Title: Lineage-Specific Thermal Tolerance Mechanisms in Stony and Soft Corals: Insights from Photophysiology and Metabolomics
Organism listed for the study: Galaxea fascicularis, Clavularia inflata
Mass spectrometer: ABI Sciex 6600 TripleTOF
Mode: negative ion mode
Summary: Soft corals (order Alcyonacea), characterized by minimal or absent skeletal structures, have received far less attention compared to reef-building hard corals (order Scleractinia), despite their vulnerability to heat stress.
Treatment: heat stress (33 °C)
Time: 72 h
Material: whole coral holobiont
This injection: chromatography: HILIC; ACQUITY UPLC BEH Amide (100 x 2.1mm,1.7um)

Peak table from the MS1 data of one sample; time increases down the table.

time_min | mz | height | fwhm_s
1.84 | 325.202 | 3.1e6 | 7
1.84 | 537.307 | 1.9e6 | 7
1.84 | 785.578 | 1.6e6 | 22
1.84 | 808.586 | 8.5e5 | 7
1.84 | 138.020 | 6.1e5 | 12
1.84 | 208.063 | 5.7e5 | 6
1.85 | 165.990 | 2.4e6 | 22
1.85 | 123.020 | 9.5e5 | 81
1.85 | 304.131 | 9.3e5 | 8
1.85 | 317.213 | 8.9e5 | 9
1.85 | 796.512 | 8.7e5 | 13
1.85 | 597.329 | 8.4e5 | 5
1.85 | 519.392 | 7.9e5 | 3
1.85 | 227.093 | 6.7e5 | 18
1.86 | 323.187 | 3.9e6 | 10
1.86 | 527.300 | 1.8e6 | 7
1.86 | 423.289 | 1.6e6 | 7
1.86 | 281.249 | 1.3e6 | 43
1.86 | 838.526 | 1.2e6 | 7
1.86 | 709.516 | 9.9e5 | 33
1.86 | 468.157 | 7.0e5 | 8
1.86 | 1071.563 | 6.9e5 | 22
1.87 | 279.233 | 5.6e6 | 7
1.87 | 505.375 | 4.2e6 | 7
1.87 | 548.381 | 2.2e6 | 6
1.87 | 149.097 | 1.9e6 | 6
1.87 | 193.087 | 1.9e6 | 8
1.87 | 363.181 | 1.6e6 | 15
1.87 | 558.329 | 1.6e6 | 5
1.87 | 329.176 | 1.2e6 | 16
1.87 | 297.244 | 1.2e6 | 26
1.87 | 95.050 | 1.1e6 | 8
1.87 | 355.190 | 7.5e5 | 3
1.87 | 261.150 | 7.4e5 | 9
1.87 | 849.468 | 7.2e5 | 7
1.87 | 541.352 | 7.1e5 | 4
1.88 | 491.323 | 6.9e6 | 7
1.88 | 236.990 | 5.1e6 | 38
1.88 | 229.196 | 4.9e6 | 7
1.88 | 169.087 | 4.7e6 | 5
